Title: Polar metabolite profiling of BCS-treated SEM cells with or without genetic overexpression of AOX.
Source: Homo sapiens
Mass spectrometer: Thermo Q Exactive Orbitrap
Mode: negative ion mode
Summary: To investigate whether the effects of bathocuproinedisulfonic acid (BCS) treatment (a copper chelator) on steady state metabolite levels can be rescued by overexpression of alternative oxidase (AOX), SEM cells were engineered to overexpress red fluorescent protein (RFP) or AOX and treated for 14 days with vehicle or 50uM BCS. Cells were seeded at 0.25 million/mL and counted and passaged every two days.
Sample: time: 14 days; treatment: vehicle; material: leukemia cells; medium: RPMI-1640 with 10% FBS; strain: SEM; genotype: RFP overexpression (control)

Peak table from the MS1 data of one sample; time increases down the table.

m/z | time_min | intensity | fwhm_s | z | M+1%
293.051 | 7.19 | 1.3e5 | 13 | - | -
201.113 | 7.19 | 1.3e5 | 9 | - | -
564.008 | 7.19 | 1.2e5 | 7 | - | -
98.025 | 7.19 | 1.0e5 | 9 | - | -
151.051 | 7.19 | 8.4e4 | 6 | - | -
152.035 | 7.19 | 7.5e4 | 13 | - | -
143.035 | 7.19 | 7.4e4 | 9 | - | -
344.041 | 7.19 | 7.1e4 | 9 | - | -
287.041 | 7.19 | 6.9e4 | 6 | - | -
593.959 | 7.21 | 7.3e5 | 9 | 1 | 25
565.005 | 7.21 | 5.2e5 | 7 | 1 | 25
381.969 | 7.21 | 2.0e5 | 9 | - | -
505.001 | 7.21 | 1.2e5 | 9 | - | -
389.015 | 7.21 | 9.6e4 | 8 | - | -
571.016 | 7.21 | 8.3e4 | 9 | - | -
120.999 | 7.22 | 9.6e5 | 10 | - | -
322.004 | 7.22 | 4.6e5 | 10 | - | -
142.014 | 7.22 | 4.1e5 | 12 | - | -
71.014 | 7.22 | 3.5e5 | 10 | - | -
319.048 | 7.22 | 2.4e5 | 7 | - | -
91.249 | 7.22 | 2.4e5 | 9 | - | -
280.068 | 7.22 | 2.3e5 | 9 | - | -
363.038 | 7.22 | 2.2e5 | 10 | - | -
153.067 | 7.22 | 1.9e5 | 9 | - | -
373.021 | 7.22 | 1.8e5 | 12 | - | -
197.978 | 7.22 | 1.5e5 | 6 | - | -
250.065 | 7.22 | 1.5e5 | 12 | - | -
197.977 | 7.22 | 1.3e5 | 16 | - | -
147.049 | 7.22 | 1.1e5 | 9 | - | -
201.981 | 7.22 | 1.1e5 | 10 | - | -
114.019 | 7.22 | 9.5e4 | 47 | - | -
293.996 | 7.22 | 9.1e4 | 15 | - | -
389.052 | 7.22 | 8.3e4 | 7 | - | -
775.961 | 7.22 | 7.7e4 | 6 | - | -
103.003 | 7.22 | 7.2e4 | 13 | - | -
247.046 | 7.22 | 6.9e4 | 9 | - | -
347.043 | 7.22 | 6.8e4 | 4 | - | -
187.061 | 7.22 | 6.7e4 | 13 | - | -
288.975 | 7.24 | 1.0e5 | 10 | - | -
122.085 | 7.24 | 1.6e6 | 12 | - | -
518.962 | 7.24 | 1.3e6 | 9 | 1 | 26
172.025 | 7.24 | 1.1e6 | 10 | - | -
152.996 | 7.24 | 8.0e5 | 9 | - | -
365.015 | 7.24 | 6.1e5 | 9 | - | -
294.993 | 7.24 | 3.5e5 | 14 | - | -
122.007 | 7.24 | 3.0e5 | 9 | - | -
197.030 | 7.24 | 2.8e5 | 12 | - | -
579.000 | 7.24 | 2.5e5 | 7 | - | -
203.019 | 7.24 | 2.4e5 | 10 | - | -
108.003 | 7.24 | 1.8e5 | 13 | - | -
165.067 | 7.24 | 1.5e5 | 9 | - | -
153.019 | 7.24 | 1.5e5 | 34 | - | -
368.991 | 7.24 | 1.5e5 | 9 | - | -
244.007 | 7.24 | 1.3e5 | 6 | - | -
275.020 | 7.24 | 1.1e5 | 7 | - | -
159.030 | 7.24 | 1.1e5 | 10 | - | -
163.061 | 7.24 | 1.1e5 | 9 | - | -
379.991 | 7.24 | 1.0e5 | 7 | - | -
173.082 | 7.24 | 1.0e5 | 10 | - | -
124.988 | 7.24 | 9.5e4 | 7 | - | -
125.002 | 7.24 | 9.3e4 | 10 | - | -
161.045 | 7.24 | 8.9e4 | 13 | - | -
109.040 | 7.24 | 8.7e4 | 9 | - | -
521.960 | 7.24 | 8.3e4 | 4 | - | -
385.088 | 7.24 | 7.9e4 | 8 | - | -
199.097 | 7.24 | 7.1e4 | 13 | - | -
361.022 | 7.24 | 6.9e4 | 6 | - | -
185.986 | 7.24 | 6.8e4 | 12 | - | -
289.056 | 7.24 | 6.7e4 | 3 | - | -
230.010 | 7.26 | 1.5e6 | 7 | 1 | 11
241.020 | 7.26 | 6.0e5 | 7 | - | -
274.480 | 7.26 | 9.0e4 | 6 | - | -
116.072 | 7.27 | 1.4e6 | 13 | - | -
123.999 | 7.27 | 1.2e6 | 15 | - | -
126.905 | 7.27 | 5.9e5 | 13 | - | -
150.002 | 7.27 | 5.4e5 | 10 | - | -
115.003 | 7.27 | 4.9e5 | 10 | - | -
493.063 | 7.27 | 3.7e5 | 8 | - | -
292.011 | 7.27 | 3.3e5 | 9 | - | -
127.004 | 7.27 | 2.7e5 | 10 | - | -
151.026 | 7.27 | 2.5e5 | 10 | - | -
334.990 | 7.27 | 2.2e5 | 9 | - | -
318.932 | 7.27 | 2.2e5 | 4 | - | -
171.066 | 7.27 | 2.1e5 | 12 | - | -
520.959 | 7.27 | 1.9e5 | 9 | - | -
485.077 | 7.27 | 1.8e5 | 7 | - | -
116.035 | 7.27 | 1.8e5 | 12 | - | -
126.020 | 7.27 | 1.6e5 | 13 | - | -
275.040 | 7.27 | 1.5e5 | 9 | - | -
197.045 | 7.27 | 1.3e5 | 9 | - | -
241.035 | 7.27 | 1.1e5 | 7 | - | -
219.014 | 7.27 | 1.1e5 | 9 | - | -
507.034 | 7.27 | 1.1e5 | 7 | - | -
533.984 | 7.27 | 1.0e5 | 9 | - | -
149.045 | 7.27 | 9.0e4 | 10 | - | -
580.999 | 7.27 | 8.6e4 | 6 | - | -
177.092 | 7.27 | 7.9e4 | 36 | - | -
200.986 | 7.27 | 7.6e4 | 7 | - | -
131.071 | 7.27 | 7.2e4 | 6 | - | -
157.051 | 7.27 | 6.9e4 | 13 | - | -
